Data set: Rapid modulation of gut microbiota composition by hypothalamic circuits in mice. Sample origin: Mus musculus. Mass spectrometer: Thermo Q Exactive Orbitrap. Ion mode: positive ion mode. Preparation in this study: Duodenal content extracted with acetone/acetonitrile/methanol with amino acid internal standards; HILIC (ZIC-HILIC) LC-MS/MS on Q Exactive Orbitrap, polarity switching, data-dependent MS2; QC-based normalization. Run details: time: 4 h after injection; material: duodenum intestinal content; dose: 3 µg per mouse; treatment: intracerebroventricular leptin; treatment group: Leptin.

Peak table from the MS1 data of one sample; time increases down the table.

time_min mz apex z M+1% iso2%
15.50 81.0489 3.5e4 - - -
15.55 317.2180 4.5e5 1 15 -
15.55 361.2441 1.9e5 - - -
15.55 347.2286 1.6e5 - - -
15.55 401.1599 1.1e5 - - -
15.61 478.7433 1.7e5 2 48 -
15.66 190.0975 8.2e4 - - -
15.66 333.1917 8.0e4 - - -
15.66 442.2770 6.9e4 - - -
15.66 515.3182 4.3e4 - - -
15.66 112.0758 3.2e4 - - -
15.71 383.2033 2.6e5 1 17 -
15.71 202.1549 6.2e4 - - -
15.71 142.1168 5.9e4 - - -
15.71 158.9640 4.6e4 - - -
15.71 80.9480 4.4e4 - - -
15.71 94.0451 3.8e4 - - -
15.71 213.9828 3.5e4 - - -
15.77 374.2393 1.8e5 - - -
15.77 192.0618 1.4e5 - - -
15.77 114.0345 8.0e4 - - -
15.77 110.0599 7.7e4 - - -
15.77 174.1237 5.8e4 - - -
15.77 476.3059 3.2e4 - - -
15.77 166.0516 3.0e4 - - -
15.77 85.0761 3.0e4 - - -
15.82 255.1449 1.0e6 1 11 -
15.82 464.2535 1.5e5 - - -
15.82 345.2240 1.1e5 - - -
15.82 783.4352 4.7e4 - - -
15.82 440.2246 4.5e4 - - -
15.82 633.8348 3.5e4 - - -
15.82 167.0484 3.4e4 - - -
15.87 151.0352 9.3e5 1 5 13
15.87 107.9668 2.8e5 - - -
15.87 347.2285 2.6e5 - - -
15.87 388.2548 2.5e5 - - -
15.87 414.2707 6.7e4 - - -
15.87 142.9480 5.8e4 - - -
15.87 138.0581 3.4e4 - - -
15.87 150.0914 3.2e4 - - -
15.93 88.0757 9.4e5 - - -
15.93 137.0458 9.1e5 - - -
15.93 76.0394 8.6e5 - - -
15.93 141.1134 7.7e5 - - -
15.93 74.0601 7.0e5 - - -
15.93 104.0706 6.5e5 - - -
15.93 271.1523 5.6e5 2 24 -
15.93 165.0509 2.4e5 - - -
15.93 541.2979 2.2e5 - - -
15.93 88.1120 2.0e5 - - -
15.93 76.0757 1.8e5 - - -
15.93 361.2442 1.5e5 - - -
15.93 90.9766 1.0e5 - - -
15.93 152.0360 1.0e5 - - -
15.93 278.6759 9.9e4 - - -
15.93 209.9459 8.3e4 - - -
15.93 199.9752 7.6e4 - - -
15.93 371.2397 6.6e4 - - -
15.93 502.4977 5.3e4 1 41 -
15.93 168.0254 4.8e4 - - -
15.93 435.2346 4.7e4 - - -
15.93 110.0083 4.4e4 - - -
15.93 138.0549 4.0e4 - - -
15.93 192.9444 3.7e4 - - -
15.93 175.9542 3.5e4 - - -
15.93 123.0402 3.4e4 - - -
15.93 172.9564 3.1e4 - - -
15.98 114.0628 2.6e5 - - -
15.98 418.2654 2.0e5 - - -
15.98 124.0869 1.7e5 - - -
15.98 492.2418 1.4e5 2 56 -
15.98 114.0984 8.2e4 - - -
15.98 192.0741 7.3e4 - - -
15.98 135.0028 2.9e4 - - -
16.03 443.2247 7.8e4 - - -
16.03 312.1663 3.9e4 - - -
16.09 141.1134 6.7e5 - - -
16.09 375.2344 1.6e5 - - -
16.09 205.1190 6.9e4 - - -
16.09 331.2086 5.7e4 - - -
16.09 201.1233 4.4e4 - - -
16.14 83.0579 3.9e5 - - -
16.14 320.1570 2.0e5 - - -
16.14 324.1663 1.4e5 - - -
16.14 294.2173 1.2e5 - - -
16.14 82.0526 1.1e5 - - -
16.14 269.1354 9.8e4 - - -
16.14 365.0652 7.3e4 - - -
16.14 119.1178 7.1e4 - - -
16.14 361.1240 4.3e4 - - -
16.14 277.9832 3.5e4 - - -
16.14 635.5421 2.9e4 - - -
16.20 118.0791 1.4e6 - - -
16.20 164.0846 7.7e5 - - -
16.20 187.0699 6.2e5 - - -
16.20 157.0738 5.1e5 - - -
16.20 200.0406 2.8e5 - - -
16.20 306.1590 2.8e5 - - -
16.20 311.1458 2.5e5 - - -
